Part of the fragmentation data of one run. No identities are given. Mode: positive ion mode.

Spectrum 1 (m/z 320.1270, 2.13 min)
{"peaks": [[131.0680, 290], [145.0563, 69], [171.0954, 1000], [171.1208, 649], [173.0487, 379], [173.1228, 319], [188.0619, 472], [188.0813, 319], [188.8407, 93], [193.0862, 274], [205.0961, 137], [206.0920, 202], [215.1066, 278], [237.0234, 302], [257.1081, 298], [261.1307, 258], [262.1319, 605], [273.0734, 226], [300.1028, 315], [302.1076, 169], [303.1477, 185], [318.0823, 198], [318.2067, 56]]}

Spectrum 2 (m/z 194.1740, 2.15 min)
{"peaks": [[138.0647, 660], [194.1771, 1000]]}

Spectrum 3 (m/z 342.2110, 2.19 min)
{"peaks": [[86.1034, 213], [129.1076, 146], [133.0962, 306], [136.0788, 163], [143.1120, 172], [173.0370, 136], [175.1188, 136], [176.1205, 182], [177.0822, 172], [188.0692, 278], [191.0901, 213], [199.9955, 53], [201.1220, 201], [248.0764, 57], [275.1203, 146], [276.1087, 232], [279.1294, 208], [279.1525, 177], [283.2061, 175], [297.1563, 1000], [301.1299, 175], [304.0369, 120], [304.1779, 79], [305.1627, 108], [310.1945, 177], [316.0887, 194], [323.1132, 172], [325.1707, 227], [327.0237, 206], [327.1981, 134], [340.1577, 299]]}

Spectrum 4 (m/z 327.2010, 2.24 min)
{"peaks": [[85.1021, 59], [89.0535, 57], [120.0793, 55], [130.0731, 41], [133.0869, 203], [140.0715, 51], [169.0783, 71], [177.1079, 283], [178.1178, 32], [178.1777, 9], [180.0688, 41], [185.1524, 35], [221.1460, 62], [231.1133, 14], [240.1530, 49], [263.1313, 30], [265.1595, 57], [266.1693, 38], [280.1685, 39], [283.1796, 93], [284.1847, 25], [293.1086, 39], [299.0848, 50], [302.1137, 47], [304.0340, 56], [309.2341, 48], [310.1980, 33], [311.1409, 50], [324.0128, 18], [327.1998, 1000]]}

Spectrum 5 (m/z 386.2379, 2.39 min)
{"peaks": [[139.0475, 206], [140.0702, 435], [143.1197, 282], [156.0800, 329], [158.0230, 215], [173.1318, 235], [191.1174, 194], [221.1605, 191], [226.1534, 212], [232.1780, 171], [243.1841, 68], [244.1403, 88], [247.1236, 200], [251.0850, 168], [253.1315, 191], [255.0070, 203], [307.1703, 188], [310.0697, 168], [311.1592, 124], [321.6837, 273], [327.2022, 94], [331.1796, 382], [335.1703, 106], [339.2053, 235], [340.1141, 215], [341.1718, 209], [341.2065, 162], [349.1793, 159], [350.2268, 206], [351.1969, 168], [367.1813, 103], [368.2204, 356], [371.2216, 382], [372.2310, 329], [377.2216, 335], [386.2332, 1000]]}

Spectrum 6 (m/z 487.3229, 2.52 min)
{"peaks": [[110.0689, 61], [116.0686, 50], [160.1113, 39], [187.1452, 45], [205.1207, 53], [206.1309, 35], [207.0853, 42], [225.0715, 35], [228.1171, 34], [229.1171, 49], [234.1296, 32], [248.1488, 236], [249.1500, 49], [255.0552, 34], [278.1484, 35], [279.1474, 38], [283.1489, 54], [286.1506, 34], [292.1766, 109], [298.0432, 38], [307.1349, 40], [307.1717, 36], [336.1989, 137], [339.2032, 43], [424.2476, 74], [432.1930, 31], [442.0916, 39], [442.2607, 1000], [442.4149, 42], [443.2677, 266], [458.2381, 35], [460.0980, 35], [471.7839, 40], [472.2758, 80], [473.2851, 51], [479.2551, 44]]}

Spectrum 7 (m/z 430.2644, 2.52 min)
{"peaks": [[87.0403, 176], [131.0740, 130], [133.0858, 193], [171.1476, 126], [173.0836, 226], [175.1086, 190], [176.0765, 161], [177.1118, 143], [185.0777, 161], [187.0855, 161], [189.1271, 145], [223.0959, 116], [228.1193, 888], [239.1499, 242], [255.0990, 164], [265.1443, 174], [267.1769, 186], [283.1768, 143], [284.1211, 168], [286.1316, 116], [293.0714, 139], [298.1591, 128], [334.0863, 149], [338.1379, 124], [371.1885, 176], [385.2156, 495], [386.2141, 176], [392.1679, 126], [394.1729, 184], [406.2300, 135], [407.9157, 275], [412.2590, 478], [415.2573, 275], [428.2008, 176], [428.2751, 135], [430.2693, 1000]]}

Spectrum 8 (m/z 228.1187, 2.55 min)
{"peaks": [[87.0430, 142], [109.0650, 214], [145.9319, 200], [186.9549, 102], [205.0870, 191], [209.1167, 167], [211.1021, 202], [228.1197, 1000]]}

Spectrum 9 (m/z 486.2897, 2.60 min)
{"peaks": [[120.0803, 88], [125.0174, 70], [129.1052, 76], [133.0859, 72], [160.0956, 287], [166.0795, 98], [192.0776, 65], [204.1212, 325], [212.1288, 71], [217.1156, 95], [220.1576, 96], [221.1548, 110], [232.1202, 80], [241.1592, 79], [248.1525, 209], [259.0520, 60], [264.1775, 60], [277.1300, 70], [281.1374, 79], [283.1532, 72], [292.1803, 303], [293.1762, 99], [308.2094, 78], [336.2036, 202], [380.2262, 246], [388.9503, 64], [424.2580, 208], [438.2466, 60], [442.2614, 304], [452.2490, 95], [458.2891, 119], [459.3037, 158], [470.2527, 92], [478.9529, 109], [484.7878, 65], [486.2925, 1000]]}

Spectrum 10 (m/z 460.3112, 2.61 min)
{"peaks": [[103.0392, 10], [133.0848, 18], [139.0467, 18], [149.0199, 14], [159.0865, 11], [177.1095, 54], [183.1200, 11], [187.1488, 17], [195.1037, 14], [221.1343, 12], [228.0970, 13], [235.1154, 15], [237.1295, 13], [243.1344, 11], [249.0961, 11], [255.1339, 23], [257.2001, 14], [263.1629, 12], [293.0086, 14], [327.1976, 20], [414.2865, 17], [415.2520, 255], [415.4081, 11], [416.2593, 82], [417.2546, 19], [425.2187, 19], [433.0890, 15], [439.2737, 11], [442.2102, 28], [442.2646, 249], [443.2680, 30], [443.3072, 10], [445.2610, 11], [450.2369, 12], [455.7325, 14], [460.3109, 1000]]}

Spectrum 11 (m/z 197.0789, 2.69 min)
{"peaks": [[197.0800, 1000], [197.1084, 179]]}

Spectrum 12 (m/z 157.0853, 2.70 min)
{"peaks": [[83.0836, 152], [84.0870, 169], [111.0784, 1000], [122.0678, 95], [157.0889, 515]]}

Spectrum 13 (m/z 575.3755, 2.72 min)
{"peaks": [[159.0879, 31], [185.1240, 33], [204.1249, 93], [207.1124, 33], [248.1455, 259], [249.1514, 39], [264.1806, 48], [265.1810, 46], [278.1531, 31], [292.1731, 196], [293.1811, 61], [308.2003, 56], [308.2175, 44], [309.2078, 41], [322.1953, 35], [326.1888, 36], [336.2070, 241], [337.2079, 67], [338.1255, 30], [338.2217, 54], [380.2267, 155], [381.2346, 34], [424.2311, 43], [424.2537, 39], [502.3158, 90], [512.3049, 70], [514.6243, 37], [530.3166, 1000], [531.3205, 145], [532.3264, 59], [544.5742, 31], [546.2410, 35], [560.3228, 81], [561.3233, 31], [569.9490, 30], [573.3123, 32]]}

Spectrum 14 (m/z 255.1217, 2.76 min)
{"peaks": [[127.0727, 196], [130.1402, 227], [139.9906, 784], [177.0932, 917], [184.0524, 1000], [190.1269, 825], [199.9166, 474], [205.0946, 928], [209.1165, 722], [219.1125, 753], [233.0374, 546], [238.1094, 619]]}

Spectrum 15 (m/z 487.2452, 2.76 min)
{"peaks": [[88.0451, 363], [103.0439, 469], [113.0224, 323], [133.0941, 428], [188.1283, 555], [219.1343, 286], [224.1036, 547], [226.1933, 286], [228.1766, 298], [232.1577, 351], [243.1450, 384], [260.1601, 666], [269.1597, 310], [284.1435, 996], [285.1578, 408], [296.1786, 294], [307.1244, 371], [308.6982, 286], [321.2146, 371], [337.1922, 363], [339.2028, 375], [343.1518, 331], [353.1483, 461], [355.1738, 335], [364.2320, 306], [380.2198, 314], [415.0002, 298], [439.2432, 486], [441.2217, 469], [442.2306, 396], [449.9955, 339], [453.2683, 310], [469.2285, 282], [470.2883, 612], [471.3107, 482], [473.2617, 1000]]}

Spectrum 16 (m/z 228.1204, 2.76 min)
{"peaks": [[116.0418, 115], [128.9420, 116], [168.0683, 78], [187.1354, 98], [193.0731, 58], [209.1143, 66], [211.8359, 38], [212.1281, 89], [228.1191, 1000]]}

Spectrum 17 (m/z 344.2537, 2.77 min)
{"peaks": [[86.0979, 263], [145.1042, 321], [185.1662, 1000], [185.1997, 311], [188.1248, 235], [197.1261, 219], [199.1746, 178], [213.1395, 197], [213.1623, 743], [214.1767, 311], [227.1704, 48], [229.1478, 251], [231.1706, 178], [242.0569, 213], [245.1838, 219], [256.0975, 197], [271.1274, 159], [280.1466, 219], [282.1232, 162], [293.0790, 48], [294.8660, 162], [310.6992, 317], [325.1898, 200], [325.2856, 267], [328.1615, 44], [328.2087, 308], [342.0916, 124], [342.2022, 279], [342.2474, 171], [344.2493, 260]]}

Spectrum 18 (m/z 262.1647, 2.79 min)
{"peaks": [[95.0667, 168], [116.0680, 203], [128.1080, 657], [129.0517, 1000], [156.0769, 185], [170.1173, 642], [171.1210, 313], [205.1956, 83], [220.1466, 148], [227.1247, 165], [243.1287, 195], [244.1522, 519], [244.2092, 206], [245.1440, 125], [247.1948, 311], [247.2920, 35], [252.7939, 78]]}

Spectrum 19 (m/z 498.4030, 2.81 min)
{"peaks": [[87.0504, 71], [107.0551, 118], [113.1067, 92], [129.0649, 94], [149.0198, 70], [198.0739, 110], [203.1398, 83], [209.1653, 323], [227.0866, 103], [254.1441, 94], [260.0845, 94], [268.1333, 81], [288.9947, 135], [291.1210, 71], [291.1541, 76], [311.1092, 71], [322.2445, 113], [322.3619, 72], [323.1216, 73], [328.2180, 110], [338.1389, 73], [385.2619, 121], [386.2822, 95], [393.0883, 73], [433.2219, 85], [435.3373, 308], [453.3376, 1000], [454.2812, 81], [454.3487, 306], [455.3419, 185], [455.3698, 126], [456.1289, 72], [465.2101, 127], [479.2827, 110], [480.0449, 119], [487.1646, 146]]}

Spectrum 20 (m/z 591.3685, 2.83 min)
{"peaks": [[133.0912, 122], [136.0731, 109], [160.0916, 111], [169.1403, 122], [191.0790, 93], [201.0422, 88], [202.1525, 109], [228.1290, 100], [234.1198, 107], [248.1477, 107], [262.1655, 98], [264.1811, 111], [292.1761, 105], [336.2005, 205], [338.1652, 96], [351.2058, 131], [378.1988, 95], [380.2243, 131], [387.2117, 91], [391.1679, 89], [472.2835, 111], [498.1735, 119], [521.2493, 91], [526.7274, 144], [544.3364, 149], [549.2740, 99], [555.2269, 117], [567.2632, 126], [574.3442, 1000], [575.3697, 270], [585.4133, 112], [586.9656, 127], [588.3707, 110], [589.1162, 153], [589.2335, 105], [589.2841, 106]]}

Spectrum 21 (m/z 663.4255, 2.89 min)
{"peaks": [[109.0736, 156], [134.0433, 120], [158.0823, 115], [169.0647, 125], [203.0505, 92], [204.1215, 228], [226.1144, 115], [264.1733, 132], [283.1454, 105], [289.9391, 152], [292.1749, 189], [311.6664, 126], [318.2006, 100], [336.2003, 459], [337.2061, 168], [337.2570, 93], [342.1817, 116], [374.2037, 99], [380.2238, 623], [424.2497, 234], [430.7246, 141], [468.2729, 262], [489.1786, 92], [508.1862, 104], [515.2355, 112], [521.2920, 126], [552.2775, 133], [609.3377, 109], [618.3650, 1000], [619.3786, 229], [624.8392, 121], [648.3774, 237], [649.3800, 161], [651.0209, 97], [654.8774, 141], [658.3372, 100]]}

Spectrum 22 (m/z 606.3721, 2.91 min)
{"peaks": [[87.0418, 43], [133.0831, 84], [147.0718, 65], [177.1108, 101], [191.1436, 52], [201.1255, 66], [224.1348, 46], [228.1309, 47], [230.0826, 69], [281.1429, 44], [292.1431, 48], [336.6942, 43], [339.1335, 64], [341.1784, 41], [367.2195, 46], [393.1796, 56], [394.2625, 51], [396.0643, 53], [404.1313, 67], [406.6688, 47], [413.2019, 43], [415.1901, 50], [420.2241, 68], [438.6785, 57], [485.2485, 51], [543.2853, 43], [554.1357, 45], [561.3057, 111], [574.2847, 49], [583.2740, 48], [588.3512, 91], [600.2417, 54], [604.2914, 64], [604.7616, 64], [604.8404, 61], [606.3687, 1000]]}

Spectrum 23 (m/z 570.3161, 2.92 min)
{"peaks": [[143.0635, 364], [159.1018, 382], [175.1111, 316], [200.1246, 276], [202.1186, 236], [235.1434, 273], [267.1670, 320], [280.1255, 305], [309.1760, 276], [315.1919, 382], [337.2127, 291], [342.6649, 324], [345.1780, 255], [352.1060, 276], [353.1310, 262], [355.1232, 411], [379.2191, 255], [411.1903, 240], [426.1729, 240], [428.0771, 269], [445.2310, 262], [466.2241, 251], [500.7430, 255], [500.9365, 385], [503.3149, 316], [520.2970, 247], [521.5931, 353], [521.6373, 411], [524.5929, 345], [526.5917, 291], [532.1237, 422], [564.2617, 422], [567.7974, 364], [568.2730, 356], [568.6711, 265], [570.3210, 1000]]}

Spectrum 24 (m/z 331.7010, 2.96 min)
{"peaks": [[116.0326, 486], [127.0139, 373], [163.1165, 303], [171.0958, 430], [181.1006, 458], [204.1185, 416], [212.0527, 556], [231.1389, 394], [232.1204, 895], [239.1547, 563], [248.1472, 437], [251.1266, 373], [268.0058, 465], [286.7374, 901], [292.1803, 1000], [298.1361, 563], [308.2151, 591], [316.6842, 479], [316.8648, 99], [318.1140, 176], [330.1533, 218]]}

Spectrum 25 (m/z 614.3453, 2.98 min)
{"peaks": [[171.1096, 50], [180.0871, 68], [185.1617, 54], [198.1277, 53], [201.1290, 79], [214.0772, 43], [214.1198, 74], [230.9665, 61], [233.0101, 53], [241.1128, 63], [255.1097, 71], [281.1089, 76], [287.0787, 48], [297.1661, 60], [305.1667, 69], [310.1292, 81], [317.0608, 71], [357.1032, 52], [358.1313, 43], [369.6600, 65], [393.1446, 55], [409.1605, 59], [412.2442, 71], [417.1345, 74], [481.2914, 55], [520.6373, 63], [530.2739, 61], [542.3106, 43], [544.3204, 61], [573.3344, 48], [591.0251, 53], [591.2925, 48], [600.2986, 67], [611.9977, 86], [612.3133, 100], [614.3411, 1000]]}

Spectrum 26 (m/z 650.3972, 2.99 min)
{"peaks": [[89.0586, 173], [91.0522, 143], [103.0382, 74], [130.0455, 107], [133.0860, 117], [139.1073, 86], [147.0617, 79], [197.1102, 94], [221.1349, 112], [246.0784, 85], [246.1100, 100], [251.1491, 69], [341.0636, 75], [349.1420, 67], [396.1609, 80], [415.2372, 90], [456.2161, 67], [469.2117, 69], [479.1768, 93], [497.1214, 78], [532.6436, 108], [552.9504, 86], [561.7687, 128], [585.3221, 68], [586.3196, 91], [605.3439, 89], [606.3316, 76], [608.1279, 99], [608.3058, 88], [613.1224, 68], [615.0482, 117], [619.3727, 89], [622.0251, 80], [625.9222, 105], [645.2962, 73], [650.3959, 1000]]}

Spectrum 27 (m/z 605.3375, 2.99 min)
{"peaks": [[89.0568, 253], [103.0364, 353], [121.0614, 136], [131.0546, 168], [131.0739, 123], [133.0862, 440], [135.1030, 125], [148.0581, 123], [173.1253, 195], [175.1057, 137], [177.0899, 123], [191.0975, 150], [194.1116, 133], [228.0985, 114], [243.1417, 147], [245.1278, 130], [261.1956, 139], [279.1456, 153], [280.0939, 133], [290.1843, 150], [305.1960, 178], [344.2504, 120], [366.1909, 197], [393.1696, 120], [401.1828, 125], [403.2484, 147], [414.2716, 130], [418.2036, 139], [445.1332, 131], [474.2781, 120], [494.2591, 142], [495.3045, 151], [515.2928, 114], [559.3295, 122], [591.3705, 432], [605.3332, 1000]]}

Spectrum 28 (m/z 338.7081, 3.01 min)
{"peaks": [[87.0381, 304], [89.0591, 314], [117.0887, 219], [133.0855, 562], [156.1059, 206], [162.0604, 271], [177.1116, 451], [179.1039, 162], [188.0983, 237], [189.0443, 412], [232.1257, 271], [238.1833, 206], [254.1396, 474], [255.1059, 196], [278.1073, 180], [285.1065, 170], [285.1558, 289], [293.1850, 147], [295.2134, 314], [302.1449, 278], [306.1897, 1000], [321.0949, 173], [322.2053, 258], [329.1842, 237], [329.6782, 162], [337.1667, 500]]}

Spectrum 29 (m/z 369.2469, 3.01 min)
{"peaks": [[89.0568, 264], [103.0747, 276], [115.0641, 238], [132.1022, 318], [133.0811, 494], [145.0477, 326], [147.1027, 506], [148.1044, 268], [166.0868, 322], [177.1372, 356], [179.0720, 268], [181.0828, 283], [195.1409, 360], [204.1267, 349], [205.1340, 260], [217.0997, 283], [234.1287, 276], [239.1513, 433], [241.0262, 268], [277.0886, 402], [285.0998, 226], [292.1725, 310], [297.2061, 283], [322.6912, 425], [323.1464, 268], [324.2329, 326], [331.1319, 272], [336.1953, 375], [348.1620, 613], [349.1540, 487], [350.2577, 245], [353.7122, 1000], [353.8299, 295], [365.9184, 471], [367.2008, 245], [369.2459, 613]]}

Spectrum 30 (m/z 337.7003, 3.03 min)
{"peaks": [[89.0609, 717], [133.0844, 907], [166.0899, 487], [177.1124, 443], [184.0060, 227], [188.0981, 326], [189.0433, 187], [196.0814, 341], [210.1145, 487], [227.1077, 356], [231.0526, 239], [232.1237, 437], [240.1202, 344], [249.1150, 204], [249.1552, 192], [254.1376, 449], [265.1587, 222], [285.1590, 236], [301.0979, 204], [308.1849, 396], [318.6940, 796], [322.1710, 216], [322.2054, 277], [329.1862, 1000], [329.6904, 414], [331.1704, 195]]}

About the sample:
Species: Homo sapiens
MS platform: maXis
Preparation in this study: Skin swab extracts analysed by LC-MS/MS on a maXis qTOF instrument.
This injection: material: skin swab extract
Data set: skin swabs
Tags: skin swabs, lesions
